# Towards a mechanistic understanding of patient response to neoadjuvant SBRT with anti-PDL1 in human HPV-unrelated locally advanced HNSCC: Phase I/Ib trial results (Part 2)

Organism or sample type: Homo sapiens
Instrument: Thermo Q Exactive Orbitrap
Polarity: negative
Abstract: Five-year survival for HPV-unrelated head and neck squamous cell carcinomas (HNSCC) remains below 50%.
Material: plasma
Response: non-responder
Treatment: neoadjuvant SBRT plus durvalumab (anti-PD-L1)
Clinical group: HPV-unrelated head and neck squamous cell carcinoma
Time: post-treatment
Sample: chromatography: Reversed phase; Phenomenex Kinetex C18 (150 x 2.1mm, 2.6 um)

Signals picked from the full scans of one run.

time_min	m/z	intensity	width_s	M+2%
1.46	138.889	4.8e3	4	-
1.46	126.038	4.7e3	4	-
1.46	126.864	4.5e3	6	-
1.47	91.029	1.5e5	6	-
1.47	172.885	5.5e3	8	-
1.47	201.076	5.3e3	6	-
1.47	116.070	5.2e3	3	-
1.47	308.956	5.1e3	8	-
1.47	213.149	4.6e3	5	-
1.48	132.899	2.3e4	39	-
1.48	172.957	2.3e4	38	-
1.48	129.018	9.9e3	10	-
1.48	210.958	5.9e3	8	-
1.48	230.982	5.8e3	9	-
1.48	236.971	5.2e3	5	-
1.48	180.965	4.8e3	4	-
1.50	144.019	6.0e3	9	-
1.50	117.019	6.0e3	5	-
1.50	106.003	5.6e3	4	-
1.51	108.027	5.4e3	6	-
1.51	109.998	5.3e3	5	-
1.52	116.078	5.6e3	10	-
1.52	92.928	5.4e3	7	-
1.52	120.953	5.0e3	8	-
1.53	131.035	1.2e4	14	-
1.53	151.025	5.9e3	6	-
1.53	176.046	5.9e3	6	-
1.53	144.110	5.5e3	5	-
1.53	130.013	5.4e3	4	-
1.56	195.810	2.7e4	33	-
1.56	165.836	7.0e3	16	-
1.56	83.012	4.7e3	5	-
1.56	158.938	4.4e3	5	-
1.56	91.029	1.5e5	3	-
1.56	197.807	3.4e4	29	-
1.56	140.001	6.6e3	5	-
1.56	96.976	5.0e3	13	-
1.56	124.954	4.1e3	2	-
1.57	88.039	4.7e3	3	-
1.58	230.982	6.5e3	4	-
1.58	144.040	5.9e3	11	-
1.58	96.027	5.6e3	8	-
1.58	178.932	5.0e3	11	-
1.59	109.014	5.6e3	6	-
1.60	188.985	2.9e4	6	-
1.60	199.804	1.8e4	8	-
1.60	264.836	7.1e3	19	-
1.60	161.979	5.7e3	5	-
1.60	189.966	7.1e3	19	-
1.60	199.097	6.5e3	18	-
1.60	146.996	6.4e3	13	-
1.60	144.110	5.2e3	3	-
1.60	126.944	4.9e3	5	-
1.61	125.023	6.2e3	4	-
1.62	129.017	7.0e3	2	-
1.62	146.071	5.4e3	6	-
1.63	91.029	1.8e5	3	-
1.63	106.013	8.3e3	29	-
1.63	125.054	8.3e3	14	-
1.63	235.962	6.2e3	5	-
1.63	187.987	5.6e3	7	-
1.63	259.007	5.3e3	2	-
1.64	90.018	3.4e4	34	-
1.64	152.977	3.0e4	8	-
1.64	141.029	2.8e4	42	-
1.64	103.002	2.7e4	33	-
1.64	163.951	2.3e4	13	-
1.64	100.984	1.9e4	10	-
1.64	220.887	1.8e4	46	-
1.64	128.045	1.2e4	8	-
1.64	170.056	1.2e4	10	-
1.64	218.949	1.1e4	5	-
1.64	158.126	1.0e4	41	-
1.64	194.923	9.5e3	12	-
1.64	208.939	9.0e3	9	-
1.64	159.014	6.7e3	24	-
1.64	280.920	6.6e3	6	-
1.64	125.059	6.2e3	7	-
1.64	239.077	6.0e3	4	-
1.64	177.077	5.8e3	6	-
1.64	180.041	5.7e3	15	-
1.64	226.927	5.3e3	4	-
1.64	126.864	4.8e3	2	-
1.65	280.989	9.2e3	6	-
1.65	186.953	6.2e3	9	-
1.65	167.020	5.1e3	4	-
1.65	324.946	9.5e3	7	-
1.65	123.008	6.7e3	10	-
1.66	213.185	6.6e3	12	-
1.68	282.936	1.5e4	7	-
1.68	101.974	7.7e3	11	-
1.68	152.034	6.9e3	4	-
1.68	116.971	6.2e3	4	-
1.69	80.024	9.5e3	11	-
1.69	304.914	4.3e4	8	-
1.69	117.018	2.4e4	18	-
1.69	185.154	1.4e4	11	-
1.69	176.951	1.3e4	8	-
1.69	142.995	1.2e4	6	-
1.69	130.965	1.1e4	11	-
1.69	118.931	1.1e4	40	-
1.69	184.915	9.8e3	6	-
1.69	248.960	8.3e3	5	-
1.69	128.070	8.2e3	26	-
1.69	372.901	8.1e3	7	-
1.69	159.040	8.0e3	2	-
1.69	105.029	7.0e3	4	-
1.69	207.105	6.9e3	12	-
1.69	268.868	6.8e3	6	-
1.70	127.000	2.1e5	12	-
1.70	164.926	1.9e5	8	-
1.70	74.023	1.8e5	43	-
1.70	107.024	1.4e5	54	-
1.70	172.993	1.2e5	13	-
1.70	242.943	1.2e5	7	-
1.70	111.019	8.1e4	53	-
1.70	100.003	7.1e4	43	-
1.70	175.958	7.1e4	11	-
1.70	114.018	6.8e4	18	-
1.70	76.986	5.7e4	14	-
1.70	88.003	5.6e4	42	-
1.70	166.923	5.3e4	9	-
1.70	100.039	5.3e4	17	-
1.70	183.926	5.2e4	43	-
1.70	256.959	5.1e4	8	-
1.70	116.034	4.9e4	14	-
1.70	137.034	4.9e4	18	-
1.70	149.936	4.8e4	12	-
1.70	102.018	4.6e4	14	-
1.70	129.029	3.7e4	15	-
1.70	152.045	3.5e4	45	-
1.70	73.039	3.4e4	39	-
1.70	193.926	3.2e4	11	-
1.70	190.928	3.2e4	14	-
1.70	146.922	3.0e4	13	-
1.70	146.937	2.9e4	20	-
1.70	104.952	2.6e4	6	-
1.70	218.982	2.6e4	3	-
1.70	126.030	2.5e4	44	-
1.70	143.045	2.4e4	13	-
1.70	177.967	2.3e4	43	-
1.70	207.941	2.2e4	9	-
1.70	246.886	2.0e4	4	-
1.70	180.972	1.9e4	6	-
1.70	211.921	1.8e4	14	-
1.70	117.029	1.8e4	14	-
1.70	310.931	1.7e4	6	-
1.70	226.965	1.7e4	7	-
1.70	157.011	1.7e4	7	-
1.70	132.029	1.7e4	13	-
1.70	204.966	1.7e4	8	-
1.70	92.926	1.6e4	9	-
1.70	190.975	1.3e4	8	-
1.70	154.897	1.3e4	3	-
1.70	148.918	1.3e4	7	-
1.70	232.914	1.3e4	5	-
1.70	191.945	1.3e4	4	-
1.70	196.910	1.2e4	20	-
1.70	257.819	1.2e4	2	-
1.70	140.034	1.1e4	6	-
1.70	147.920	1.0e4	6	-
1.70	182.056	9.8e3	14	-
1.70	346.993	9.3e3	29	-
1.70	171.001	9.0e3	8	-
1.70	119.945	8.7e3	7	-
1.70	89.034	8.3e3	12	-
1.70	104.010	8.1e3	11	-
1.70	119.060	7.9e3	2	-
1.70	130.050	7.8e3	12	-
1.70	232.997	7.6e3	20	-
1.70	153.066	7.6e3	15	-
1.70	171.955	7.4e3	9	-
1.70	148.964	6.3e3	10	-
1.71	440.860	8.6e4	2	-
1.71	87.018	4.7e4	18	-
1.71	680.750	3.8e4	2	-
1.71	398.849	2.3e4	2	-
1.71	144.110	6.7e3	4	-
1.72	95.024	1.6e5	16	-
1.72	115.919	1.4e5	11	-
1.72	125.034	8.8e4	16	-
1.72	568.772	8.2e4	2	-
1.72	131.070	6.8e4	2	-
1.72	140.045	4.7e4	15	-
1.72	127.050	4.4e4	8	-
1.72	101.034	4.0e4	15	-
1.72	130.086	2.4e4	2	-
1.72	526.762	2.4e4	3	-
1.72	129.054	1.7e5	8	-
1.72	137.023	1.5e5	2	-
1.72	238.106	1.5e5	2	-
1.72	136.050	1.2e5	17	-
1.72	333.040	1.0e5	1	-
1.72	72.008	8.8e4	47	-
1.72	300.076	8.8e4	2	-
1.72	185.081	6.3e4	4	-
1.72	164.071	5.6e4	2	-
1.72	275.114	4.8e4	1	-
1.72	164.045	3.5e4	15	-
1.72	110.023	3.3e4	20	-
1.72	112.039	3.2e4	17	-
1.72	270.812	2.6e4	16	-
1.73	204.066	1.2e5	2	-
1.73	197.081	9.5e4	3	-
1.73	116.049	8.0e4	1	-
1.73	229.107	7.9e4	2	-
1.73	174.055	6.3e4	2	-
1.73	241.107	5.8e4	3	-
1.73	227.092	4.0e4	3	-
1.73	251.128	3.9e4	1	-
1.73	285.134	3.7e4	2	-
1.73	273.134	3.7e4	2	-
1.73	345.155	3.4e4	1	-
1.73	247.119	3.4e4	2	-
1.73	237.113	3.2e4	3	-
1.73	259.119	3.0e4	2	-
1.73	175.096	2.4e4	2	-
1.73	141.054	1.6e4	11	-
1.74	300.114	2.1e5	1	-
1.74	257.139	1.9e5	2	-
1.74	213.113	1.8e5	2	-
1.74	190.948	1.7e5	1	-
1.74	71.048	1.7e5	1	-
1.74	127.039	1.7e5	1	-
1.74	225.069	1.6e5	1	-
1.74	269.097	1.5e5	1	-
1.74	225.113	1.5e5	2	-
1.74	81.033	1.5e5	1	-
1.74	143.070	1.2e5	4	-
1.74	303.145	1.2e5	1	-
1.74	259.155	1.2e5	2	-
1.74	189.112	1.1e5	2	-
1.74	299.149	1.1e5	1	-
1.74	218.997	1.1e5	1	-
1.74	199.097	9.5e4	4	-
1.74	100.932	8.7e4	5	-
1.74	269.150	8.5e4	1	-
1.74	255.233	8.4e4	25	-
1.74	541.265	8.4e4	2	-
1.74	225.076	8.3e4	2	-
1.74	145.086	8.2e4	4	-
1.74	367.098	8.1e4	1	-
1.74	258.171	7.9e4	2	-
1.74	539.249	7.8e4	1	-
1.74	225.059	7.4e4	1	-
1.74	195.065	6.7e4	5	-
1.74	142.065	6.3e4	1	-
1.74	283.119	5.8e4	3	-
1.74	315.085	5.6e4	1	-
1.74	181.086	5.5e4	2	-
1.74	242.140	5.3e4	1	-
1.74	275.150	4.9e4	2	-
1.74	135.044	4.7e4	2	-
1.74	245.103	4.6e4	2	-
1.74	262.137	4.4e4	2	-
1.74	287.150	4.3e4	3	-
1.74	317.160	4.2e4	2	-
1.74	209.081	4.1e4	2	-
1.74	113.023	4.1e4	6	-
1.74	85.028	3.9e4	18	-
1.74	269.139	3.6e4	2	-
1.74	297.134	3.6e4	2	-
1.74	239.092	3.4e4	2	-
1.74	244.931	2.9e4	45	-
1.74	329.160	2.9e4	2	-
1.74	361.223	2.8e4	2	-
1.74	67.029	2.6e4	2	-
1.74	301.165	2.6e4	2	-
1.74	94.028	2.5e4	10	-
1.74	313.166	2.4e4	2	-
1.74	167.070	2.2e4	1	-
1.74	195.102	2.1e4	2	-
1.74	198.113	2.0e4	2	-
1.74	313.826	1.9e4	53	-
1.74	183.066	1.8e4	5	-
1.74	111.055	1.7e4	9	-
1.74	210.925	1.5e4	4	-
1.74	155.070	1.2e5	2	-
1.74	385.169	1.0e5	2	-
1.74	227.129	9.7e4	2	-
1.74	153.091	6.5e4	2	-
1.74	311.666	6.4e4	1	-
1.74	182.009	5.9e4	1	-
1.74	151.039	4.2e4	4	-
1.74	139.050	3.9e4	18	-
1.74	171.047	3.3e4	2	-
1.74	166.061	3.0e4	15	-
1.74	156.066	2.5e4	6	-
1.74	144.044	2.2e4	3	-
1.74	294.812	2.1e4	16	-
1.74	125.096	2.0e4	3	-
1.74	343.138	1.8e4	2	-
1.74	193.050	1.7e4	1	-
1.75	188.006	1.7e5	1	-
1.75	185.074	1.5e5	2	-
1.75	79.955	1.3e5	2	-
1.75	279.614	7.1e4	1	-
1.75	114.933	6.4e4	24	-
1.75	118.925	4.6e4	21	-
1.75	151.050	3.5e4	4	-
1.75	481.244	2.8e4	1	-
1.75	99.007	2.5e4	20	-
1.75	178.568	2.5e4	1	-
1.75	123.044	2.1e4	1	-
1.75	117.927	1.7e5	56	-
1.75	569.885	1.6e5	1	-
1.75	123.055	1.1e5	6	-
1.75	200.128	7.8e4	3	-
1.75	150.066	6.8e4	5	-
1.75	105.044	6.8e4	6	-
1.75	138.066	6.1e4	5	-
1.75	168.102	4.8e4	1	-
1.75	149.060	3.5e4	3	-
1.75	165.055	3.4e4	4	-
1.75	155.107	2.5e4	2	-
1.75	431.192	2.1e4	2	-
1.75	128.958	1.9e4	2	-
1.75	227.201	1.5e4	13	-
1.76	289.165	2.1e5	2	-
1.76	199.006	2.0e5	1	-
1.76	164.926	1.7e5	2	-
1.76	192.082	1.4e5	2	-
1.76	141.016	1.3e5	11	-
1.76	148.039	8.9e4	2	-
1.76	172.993	8.9e4	7	-
1.76	271.155	7.3e4	3	-
1.76	130.065	5.3e4	3	-
1.76	166.923	5.2e4	2	-
1.76	387.184	4.9e4	1	-
1.76	415.197	4.7e4	2	-
1.76	133.039	3.0e4	10	-
1.76	110.043	2.8e4	12	-
1.76	343.995	2.7e4	45	-
1.76	122.023	2.4e4	21	-
1.76	125.059	1.4e4	5	-
1.77	331.176	1.5e5	2	-
1.77	157.122	1.5e5	22	-
1.77	429.069	5.2e4	2	-
1.77	145.050	1.6e5	3	-
1.77	313.126	1.4e5	2	-
1.77	275.131	1.3e5	2	-
1.77	143.107	1.2e5	12	-
1.77	103.074	1.0e5	1	-
1.77	315.077	9.4e4	1	-
1.77	325.165	9.3e4	1	-
1.77	163.061	9.1e4	4	-
1.77	222.114	7.5e4	1	-
1.77	351.052	7.3e4	3	-
1.77	389.113	7.2e4	1	-
1.77	345.104	7.1e4	2	-
1.77	561.222	6.7e4	1	-
1.77	199.090	6.0e4	2	-
1.77	353.032	4.6e4	3	-
1.77	99.044	4.5e4	4	-
1.77	567.317	3.9e4	2	-
1.77	321.147	3.2e4	2	-
1.77	142.050	3.2e4	4	-
1.77	283.155	3.1e4	2	-
1.77	201.077	3.1e4	5	-
1.77	104.017	3.0e4	23	-
1.77	218.959	2.7e4	5	-
1.77	119.060	2.2e4	7	-
1.77	139.075	2.1e4	5	-
1.77	171.946	2.0e4	7	-
1.77	120.019	1.7e4	5	-
1.78	331.049	1.9e5	2	-
1.78	369.174	1.3e5	2	-
1.78	101.059	1.3e5	6	-
1.78	230.833	1.1e5	2	-
1.78	413.200	1.0e5	1	-
1.78	213.022	8.6e4	1	-
1.78	183.102	8.1e4	2	-
1.78	537.178	7.9e4	1	-
1.78	196.842	5.4e4	2	-
1.78	192.927	2.9e4	11	-
1.78	627.374	2.6e4	2	-
1.78	177.967	2.2e4	6	-
1.78	201.112	1.6e5	2	-
1.78	144.922	1.1e5	4	-
1.78	549.186	1.0e5	2	-
1.78	82.040	9.7e4	20	-
1.78	160.934	9.1e4	2	-
1.78	211.024	8.0e4	1	-
1.78	277.129	7.8e4	2	-
1.78	334.047	7.7e4	2	-
1.78	464.301	6.9e4	1	-
1.78	179.070	5.5e4	2	-
1.78	141.091	5.1e4	6	-
1.78	104.024	4.6e4	5	-
1.78	160.953	4.3e4	16	-
1.78	92.973	3.8e4	10	-
1.78	117.054	3.4e4	4	-
1.78	135.055	3.0e4	7	-
1.78	113.059	2.6e4	5	-
1.78	151.075	2.2e4	4	-
1.78	204.943	2.0e4	5	-
1.78	80.024	1.8e4	4	-
1.79	629.248	5.0e4	1	-
1.79	93.000	2.8e4	6	-
1.79	248.080	1.2e5	2	-
